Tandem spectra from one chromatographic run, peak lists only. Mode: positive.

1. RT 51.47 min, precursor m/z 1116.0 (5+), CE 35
951.5: 33
959.3: 53
964.7: 51
1038.9: 37
1045.5: 32
1056.2: 66
1081.5: 37
1093.2: 53
1099.5: 77
1103.1: 100
1159.2: 34
1165.0: 47
1169.3: 38
1173.6: 31
1183.0: 46
1201.5: 42
1208.8: 31
1209.9: 31
1223.5: 41
1224.7: 58
1225.7: 96
1227.4: 66
1228.5: 39
1229.3: 56
1251.7: 40
1252.7: 35
1271.2: 33
1296.7: 34
1298.9: 32
1308.1: 36
1325.5: 75
1326.6: 42
1334.8: 37
1344.0: 45
1438.5: 39
1446.9: 38

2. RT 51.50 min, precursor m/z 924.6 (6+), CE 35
758.2: 47
788.0: 35
810.8: 44
855.0: 50
866.9: 34
893.6: 73
897.9: 45
900.2: 100
903.0: 31
904.2: 52
905.9: 100
906.8: 90
909.6: 46
911.2: 76
911.9: 39
912.9: 52
954.2: 40
968.7: 35
970.4: 49
988.2: 38
992.1: 35
996.6: 33
999.9: 39
1004.6: 64
1030.9: 59
1041.9: 34
1068.0: 34
1118.2: 65
1123.7: 47
1132.9: 47
1178.5: 47
1187.7: 36
1188.8: 32
1193.5: 32
1196.9: 34
1218.6: 40

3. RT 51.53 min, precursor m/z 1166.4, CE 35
943.4: 7
1037.4: 9
1056.8: 6
1066.6: 10
1093.1: 7
1112.4: 10
1116.4: 6
1119.1: 9
1122.7: 8
1123.5: 7
1129.8: 26
1134.4: 9
1137.1: 12
1138.9: 100
1139.9: 8
1141.4: 29
1142.1: 8
1146.1: 9
1148.2: 24
1148.9: 6
1150.0: 12
1150.9: 21
1153.2: 21

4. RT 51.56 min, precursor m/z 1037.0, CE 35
975.3: 10
990.7: 14
1007.0: 13
1012.7: 100
1014.5: 61
1015.3: 26
1016.4: 10
1018.7: 11
1019.5: 17
1020.7: 15
1021.4: 14
1022.5: 26
1023.5: 49
1025.4: 31

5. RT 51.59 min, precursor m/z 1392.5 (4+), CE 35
1202.5: 15
1215.8: 16
1294.5: 20
1295.8: 18
1306.9: 17
1317.6: 15
1324.0: 15
1345.9: 22
1354.7: 26
1357.4: 25
1365.3: 14
1373.7: 23
1374.6: 20
1437.7: 35
1448.0: 23
1456.8: 16
1476.1: 84
1480.7: 30
1481.5: 23
1492.0: 15
1540.1: 19
1547.3: 100
1553.0: 14
1562.1: 20
1564.5: 23
1580.4: 37
1599.3: 17
1604.0: 21
1629.1: 17
1637.7: 17
1640.1: 14
1642.7: 25
1665.7: 27
1666.4: 25
1671.1: 14
1747.2: 20

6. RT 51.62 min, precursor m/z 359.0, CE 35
211.0: 4
268.0: 5
269.0: 11
270.0: 17
271.0: 11
327.0: 6
341.0: 100
358.9: 9

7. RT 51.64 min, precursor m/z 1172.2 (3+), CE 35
1121.2: 24
1126.2: 28
1135.7: 45
1144.6: 56
1145.7: 25
1148.0: 22
1151.1: 28
1154.6: 24
1155.6: 22
1156.6: 22
1157.7: 22
1189.3: 23
1226.4: 41
1252.9: 20
1267.6: 23
1281.4: 37
1282.3: 34
1289.5: 24
1290.5: 42
1291.7: 54
1298.1: 30
1310.2: 31
1316.0: 27
1346.9: 100
1347.8: 27
1382.3: 75
1383.1: 31
1396.3: 26
1402.6: 31
1447.9: 85
1448.6: 77
1497.8: 76
1533.5: 36
1576.9: 35
1588.8: 21
1620.0: 70

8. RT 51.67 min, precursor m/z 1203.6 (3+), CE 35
882.4: 18
971.4: 16
1077.5: 100
1078.5: 26
1106.2: 17
1137.4: 19
1166.2: 20
1170.8: 24
1178.2: 27
1179.2: 23
1181.4: 16
1184.8: 18
1185.6: 24
1186.9: 15
1187.7: 14
1217.7: 39
1245.7: 31
1262.0: 14
1265.8: 16
1274.3: 14
1285.5: 48
1297.8: 15
1303.3: 19
1307.5: 14
1314.6: 57
1336.3: 20
1348.1: 16
1351.2: 14
1360.3: 14
1371.9: 18
1403.3: 15
1415.3: 28
1439.1: 17
1516.3: 18
1557.6: 14
1561.8: 14

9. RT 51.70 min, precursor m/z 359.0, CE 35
211.1: 4
267.9: 6
269.2: 13
270.0: 19
271.1: 10
327.0: 11
341.0: 100
342.0: 5
343.0: 4

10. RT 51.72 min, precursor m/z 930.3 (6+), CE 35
758.4: 42
766.3: 26
820.3: 22
845.6: 28
846.6: 23
854.0: 24
858.6: 24
882.2: 40
898.9: 49
903.9: 57
907.0: 100
911.2: 54
912.8: 35
915.0: 43
946.4: 31
948.6: 21
960.6: 36
967.1: 22
978.0: 22
989.9: 22
990.7: 38
998.7: 34
1008.2: 29
1018.4: 39
1040.6: 31
1079.1: 22
1110.6: 24
1133.6: 57
1138.1: 26
1138.8: 24
1162.1: 40
1179.2: 27
1196.3: 40
1200.9: 40
1205.1: 28
1205.9: 24

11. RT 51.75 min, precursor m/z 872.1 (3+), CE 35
433.2: 31
596.4: 84
597.4: 23
689.3: 33
709.5: 26
717.6: 30
725.4: 28
753.0: 32
753.6: 25
793.5: 27
800.4: 34
809.3: 35
815.3: 25
826.9: 25
833.0: 22
843.2: 25
849.9: 23
851.0: 34
852.2: 46
853.9: 85
917.9: 26
944.6: 24
996.2: 40
1009.6: 100
1010.6: 26
1013.9: 22
1034.7: 29
1042.7: 39
1081.1: 24
1091.3: 77
1126.6: 42
1127.4: 54
1134.8: 22
1162.3: 68
1162.9: 25
1237.8: 30

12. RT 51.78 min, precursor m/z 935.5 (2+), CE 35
831.7: 13
835.5: 15
859.2: 18
881.6: 21
890.4: 26
907.5: 23
908.4: 23
911.9: 14
913.4: 27
916.5: 26
917.3: 40
917.9: 16
977.0: 17
981.8: 16
1007.4: 14
1008.7: 37
1014.2: 100
1014.9: 42
1016.7: 57
1027.6: 15
1029.1: 35
1033.0: 18
1043.4: 17
1072.4: 18
1094.9: 16
1115.6: 18
1121.3: 50
1128.0: 45
1132.1: 25
1134.2: 15
1136.1: 13
1194.9: 13
1196.5: 15
1212.2: 16
1236.7: 13
1294.3: 21

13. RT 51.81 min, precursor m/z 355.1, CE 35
267.0: 100
284.9: 16
337.2: 5

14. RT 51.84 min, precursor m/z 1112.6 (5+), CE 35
836.7: 20
932.4: 16
951.4: 13
952.3: 13
953.3: 22
959.0: 43
959.9: 15
1008.9: 17
1045.7: 19
1052.9: 13
1053.7: 23
1054.7: 14
1065.6: 17
1143.2: 17
1167.3: 29
1168.3: 13
1171.3: 26
1171.9: 29
1196.1: 40
1197.0: 19
1201.5: 28
1202.5: 21
1220.6: 29
1221.6: 15
1225.0: 100
1225.8: 19
1249.5: 24
1252.9: 22
1253.7: 33
1258.9: 16
1277.1: 13
1282.0: 32
1284.9: 15
1343.5: 21
1437.5: 27
1438.5: 33

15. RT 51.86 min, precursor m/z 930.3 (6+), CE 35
758.6: 48
762.2: 24
780.6: 26
853.8: 40
884.2: 37
897.8: 26
900.0: 36
903.6: 100
907.2: 35
911.3: 57
912.3: 63
917.1: 25
964.3: 47
965.7: 23
968.3: 42
972.9: 25
984.6: 23
998.7: 23
1000.7: 25
1009.1: 80
1016.5: 55
1031.4: 25
1068.8: 44
1071.4: 24
1078.8: 27
1086.2: 28
1094.5: 43
1103.8: 27
1110.8: 35
1133.1: 65
1133.9: 27
1161.6: 64
1165.4: 24
1200.9: 78
1202.0: 27
1205.2: 74

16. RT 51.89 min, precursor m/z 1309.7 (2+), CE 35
1035.6: 36
1187.7: 34
1199.9: 33
1209.3: 32
1254.8: 64
1265.0: 38
1270.5: 38
1273.5: 36
1280.7: 40
1289.8: 48
1290.8: 100
1291.7: 99
1359.1: 43
1370.3: 36
1375.4: 65
1378.5: 33
1406.8: 81
1420.6: 52
1446.7: 38
1459.8: 47
1463.1: 43
1477.6: 36
1481.8: 36
1500.5: 62
1509.5: 58
1520.8: 69
1522.2: 85
1559.1: 34
1566.6: 40
1568.5: 74
1583.3: 91
1603.1: 36
1606.1: 33
1612.0: 34
1749.2: 49
1855.1: 38

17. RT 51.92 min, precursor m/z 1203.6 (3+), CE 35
920.5: 36
975.5: 37
1020.7: 59
1034.5: 31
1052.2: 32
1077.5: 69
1111.2: 43
1118.8: 31
1121.2: 34
1143.1: 48
1146.7: 62
1153.2: 50
1162.2: 45
1177.0: 57
1180.0: 80
1181.8: 59
1185.4: 100
1186.5: 54
1217.5: 40
1232.5: 50
1251.4: 64
1275.4: 31
1278.8: 35
1290.3: 39
1312.2: 34
1362.7: 74
1380.1: 40
1383.6: 50
1388.6: 90
1416.5: 37
1422.6: 41
1457.6: 35
1494.0: 34
1621.8: 34
1633.4: 54
1751.0: 32

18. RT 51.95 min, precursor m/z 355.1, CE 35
267.1: 100
284.9: 15
337.1: 5

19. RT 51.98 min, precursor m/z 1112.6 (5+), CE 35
758.6: 13
779.5: 15
836.5: 13
932.6: 23
951.4: 16
952.3: 11
953.2: 10
959.0: 44
1045.7: 18
1053.1: 41
1054.1: 12
1065.3: 14
1090.3: 14
1094.5: 11
1143.3: 11
1157.8: 16
1167.4: 15
1171.3: 24
1195.9: 15
1196.5: 25
1201.3: 17
1202.0: 30
1220.4: 24
1225.0: 100
1253.0: 16
1259.0: 16
1265.6: 11
1277.5: 16
1282.0: 25
1288.9: 20
1307.7: 10
1332.4: 14
1343.2: 16
1344.0: 14
1437.3: 21
1438.1: 14

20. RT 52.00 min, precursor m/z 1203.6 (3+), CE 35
488.5: 16
971.7: 13
1077.6: 100
1078.6: 34
1118.5: 25
1119.6: 22
1124.8: 11
1134.6: 13
1160.4: 20
1167.7: 15
1169.6: 17
1172.2: 23
1177.5: 13
1182.3: 20
1183.8: 13
1185.2: 19
1186.2: 22
1187.8: 15
1188.7: 23
1217.5: 45
1218.3: 11
1245.6: 12
1247.8: 16
1270.4: 21
1271.3: 11
1298.3: 11
1310.9: 22
1314.3: 16
1315.1: 33
1315.7: 18
1333.3: 25
1355.2: 13
1414.7: 11
1419.5: 12
1427.2: 13
1561.2: 13

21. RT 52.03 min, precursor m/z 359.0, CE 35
265.1: 5
269.0: 8
270.0: 17
271.1: 5
327.0: 5
341.0: 100
358.9: 5

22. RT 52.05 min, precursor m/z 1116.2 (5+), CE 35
758.7: 29
942.7: 49
982.3: 30
1045.5: 43
1075.4: 54
1094.2: 27
1097.1: 31
1098.7: 85
1099.9: 68
1100.8: 28
1103.1: 86
1103.9: 100
1146.4: 34
1172.4: 39
1175.2: 35
1181.2: 30
1194.5: 41
1200.2: 56
1201.4: 29
1211.8: 36
1217.1: 34
1218.3: 29
1225.0: 33
1227.1: 58
1228.6: 89
1249.1: 32
1255.5: 43
1256.5: 44
1257.6: 79
1267.0: 28
1283.7: 31
1284.9: 29
1313.1: 30
1322.3: 47
1343.2: 29
1344.1: 45

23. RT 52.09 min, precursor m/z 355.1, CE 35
267.0: 100
284.8: 15
337.1: 4
339.1: 4

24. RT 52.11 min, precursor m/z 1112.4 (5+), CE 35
836.5: 16
932.6: 21
951.9: 14
953.4: 20
959.1: 53
1045.8: 31
1049.8: 15
1053.1: 41
1054.0: 15
1075.5: 19
1090.7: 14
1171.5: 50
1192.1: 19
1195.9: 25
1196.9: 45
1201.6: 40
1202.7: 18
1220.1: 16
1220.9: 14
1224.2: 30
1225.2: 100
1226.1: 14
1249.1: 15
1251.3: 22
1253.5: 32
1258.5: 23
1277.6: 14
1281.7: 25
1332.4: 15
1334.7: 15
1343.0: 18
1343.9: 24
1344.7: 15
1429.2: 16
1437.6: 26
1438.2: 19

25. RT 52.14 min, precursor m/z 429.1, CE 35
319.0: 5
341.0: 100
358.4: 11
410.2: 5
411.1: 9

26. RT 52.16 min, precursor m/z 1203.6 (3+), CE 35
882.4: 21
907.9: 18
932.6: 17
1025.6: 21
1074.1: 21
1077.5: 100
1078.5: 40
1119.9: 18
1133.6: 20
1148.1: 19
1172.4: 17
1178.4: 19
1183.5: 25
1184.3: 21
1186.8: 33
1187.7: 38
1188.9: 19
1214.8: 24
1217.5: 48
1218.6: 23
1254.0: 26
1276.7: 30
1306.6: 20
1314.7: 58
1315.6: 27
1330.4: 34
1344.4: 32
1345.9: 19
1357.9: 21
1365.8: 20
1421.7: 18
1441.2: 18
1444.9: 19
1561.8: 30
1719.1: 25
1872.1: 37

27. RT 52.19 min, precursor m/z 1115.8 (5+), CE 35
943.0: 40
955.9: 39
959.2: 72
1054.4: 75
1055.2: 42
1070.5: 62
1073.7: 39
1086.7: 36
1087.9: 38
1093.3: 48
1096.5: 36
1097.7: 48
1099.4: 85
1103.4: 46
1167.3: 49
1171.9: 75
1177.3: 52
1180.1: 38
1188.7: 51
1208.7: 50
1215.8: 55
1226.9: 40
1228.3: 54
1233.0: 50
1254.5: 38
1255.6: 100
1257.3: 50
1284.5: 63
1285.5: 41
1307.3: 42
1322.0: 42
1325.1: 62
1341.7: 50
1343.3: 47
1400.5: 43
1442.2: 38

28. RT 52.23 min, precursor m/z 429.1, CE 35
318.9: 4
341.0: 100
358.8: 8
410.2: 5
411.0: 9

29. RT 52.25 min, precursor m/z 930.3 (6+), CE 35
758.5: 64
788.4: 44
845.7: 49
859.4: 38
893.8: 42
894.7: 35
897.1: 50
900.6: 43
903.8: 72
906.9: 50
910.9: 45
914.5: 76
918.3: 39
960.1: 35
960.8: 55
963.7: 39
988.7: 50
998.3: 58
1004.5: 36
1009.0: 48
1010.7: 40
1018.3: 40
1052.9: 47
1090.6: 35
1100.8: 35
1101.8: 40
1133.0: 100
1138.6: 62
1143.5: 40
1144.6: 75
1147.0: 53
1175.7: 48
1179.1: 53
1183.4: 53
1200.8: 53
1205.3: 76

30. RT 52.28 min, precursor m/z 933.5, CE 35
448.6: 16
593.5: 13
615.2: 17
758.5: 28
762.2: 22
763.0: 15
781.7: 14
795.0: 15
806.2: 13
828.8: 14
835.9: 16
843.7: 15
852.8: 18
860.3: 21
867.8: 14
873.9: 22
882.7: 35
887.0: 37
887.9: 38
894.3: 46
896.7: 14
898.1: 57
903.3: 21
906.1: 37
907.0: 41
911.0: 75
911.9: 17
913.5: 57
914.5: 69
915.4: 100
916.6: 57
917.8: 13
918.7: 35
919.5: 13
920.6: 21
921.7: 27

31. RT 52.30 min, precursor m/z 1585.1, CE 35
551.3: 26
615.5: 23
644.3: 21
690.1: 13
726.8: 18
777.7: 27
930.5: 22
984.0: 27
1044.5: 11
1120.6: 20
1127.4: 28
1227.0: 15
1265.4: 54
1295.7: 19
1333.2: 15
1337.0: 23
1346.6: 22
1375.1: 9
1426.8: 61
1497.8: 52
1499.5: 10
1503.2: 46
1508.9: 43
1509.9: 100
1542.8: 43

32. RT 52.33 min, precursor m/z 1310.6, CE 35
522.7: 31
663.1: 28
708.5: 31
823.8: 25
924.1: 34
979.2: 24
1023.2: 33
1036.3: 31
1078.3: 25
1130.3: 37
1180.1: 26
1184.6: 25
1185.6: 47
1188.1: 29
1192.6: 65
1195.2: 37
1206.9: 27
1208.2: 25
1215.5: 24
1227.3: 91
1231.1: 28
1241.0: 31
1252.7: 42
1259.2: 38
1264.4: 30
1265.0: 27
1267.8: 99
1272.4: 100
1278.7: 23
1283.1: 27
1286.2: 63
1287.1: 46
1288.2: 38
1290.6: 60
1291.7: 24
1294.6: 24

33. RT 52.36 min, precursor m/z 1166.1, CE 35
1101.4: 8
1104.7: 5
1110.9: 10
1113.2: 8
1114.0: 8
1115.1: 7
1125.5: 9
1130.4: 19
1132.2: 21
1133.4: 10
1134.8: 12
1137.7: 10
1139.1: 100
1140.9: 32
1141.8: 7
1147.8: 11
1149.0: 17
1150.9: 26
1151.7: 8
1152.6: 6
1153.3: 29

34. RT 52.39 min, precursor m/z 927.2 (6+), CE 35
714.6: 18
758.4: 37
780.2: 49
836.7: 17
846.7: 27
854.2: 20
858.7: 44
881.9: 19
882.6: 20
896.7: 17
900.3: 27
903.8: 54
904.8: 16
907.1: 25
911.0: 42
943.9: 25
957.6: 51
968.4: 54
972.7: 20
985.6: 19
995.5: 17
1001.3: 23
1008.7: 49
1015.4: 20
1053.7: 16
1110.6: 38
1129.5: 43
1130.4: 24
1138.5: 30
1144.4: 46
1157.7: 44
1179.5: 40
1181.8: 29
1196.7: 49
1201.2: 100
1296.7: 24

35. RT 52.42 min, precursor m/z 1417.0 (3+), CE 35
604.2: 17
834.0: 13
1121.7: 31
1284.7: 20
1313.4: 18
1370.0: 13
1375.9: 13
1378.4: 17
1380.1: 19
1383.0: 28
1383.9: 26
1384.8: 17
1389.9: 100
1392.9: 18
1396.6: 15
1397.6: 15
1398.7: 31
1438.2: 18
1451.0: 18
1493.2: 22
1496.0: 23
1514.6: 19
1519.4: 17
1522.2: 18
1533.0: 56
1547.2: 17
1564.3: 20
1624.7: 15
1636.5: 24
1653.0: 15
1677.9: 14
1699.8: 21
1718.4: 14
1772.7: 21
1790.3: 18
1822.8: 14

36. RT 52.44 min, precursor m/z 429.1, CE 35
318.9: 5
341.0: 100
358.2: 5
358.9: 6
410.2: 5
411.0: 11

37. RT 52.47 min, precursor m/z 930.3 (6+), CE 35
758.5: 71
845.7: 44
858.5: 39
875.5: 39
879.6: 27
886.3: 26
896.5: 28
899.4: 27
903.4: 77
906.4: 28
907.4: 74
911.5: 91
912.8: 40
915.8: 50
916.4: 27
918.1: 32
943.3: 39
961.0: 64
998.8: 39
1016.7: 29
1035.5: 49
1036.9: 27
1037.5: 38
1094.1: 26
1110.8: 96
1126.3: 26
1133.6: 46
1144.6: 52
1160.8: 26
1162.1: 33
1181.8: 27
1183.5: 50
1196.4: 30
1201.1: 100
1205.4: 75
1220.4: 37

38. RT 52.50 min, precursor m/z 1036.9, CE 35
996.5: 13
1003.9: 16
1004.6: 47
1006.5: 40
1012.7: 100
1014.5: 79
1015.4: 15
1016.1: 15
1018.6: 18
1019.4: 19
1020.4: 15

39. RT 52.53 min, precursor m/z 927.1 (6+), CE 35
758.5: 43
762.0: 21
780.4: 29
845.6: 24
854.4: 36
858.6: 35
875.3: 20
882.4: 28
896.7: 20
899.9: 23
903.4: 53
904.1: 53
907.1: 24
911.4: 39
957.6: 33
963.8: 20
968.8: 20
972.8: 61
985.5: 26
990.6: 21
991.6: 26
996.4: 23
1008.8: 27
1015.6: 25
1053.7: 23
1062.4: 20
1110.6: 39
1129.7: 33
1138.2: 52
1144.3: 34
1157.9: 74
1179.6: 49
1181.7: 24
1196.7: 43
1201.3: 100
1296.7: 32

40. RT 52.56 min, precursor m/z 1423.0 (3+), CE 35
1115.2: 17
1206.7: 17
1323.9: 15
1361.2: 20
1370.1: 21
1373.2: 29
1383.2: 23
1385.6: 59
1390.5: 51
1399.1: 24
1401.8: 51
1404.3: 34
1404.9: 100
1405.9: 42
1466.4: 19
1477.3: 19
1481.4: 28
1484.0: 25
1524.4: 29
1525.1: 21
1531.0: 30
1533.7: 21
1537.3: 42
1547.1: 41
1570.3: 52
1613.8: 25
1635.3: 55
1640.7: 17
1648.1: 21
1740.6: 28
1764.8: 19
1767.0: 34
1848.2: 43
1865.1: 15
1872.9: 17
1940.9: 21

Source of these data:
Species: Homo sapiens
Mass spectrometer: Thermo LTQ XL
Study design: In-gel proteomic characterization of pooled exercise-induced sweat to deepen coverage of the sweat protein content. Pooled sweat was separated on two SDS-PAGE gels with different loading (peptide-based vs protein-based), and gel slices were analysed.
Method: gel loaded with 2ug_Protein
Treatment: exercise on treadmill
Fraction: gel slice B
Material: sweat
Dataset: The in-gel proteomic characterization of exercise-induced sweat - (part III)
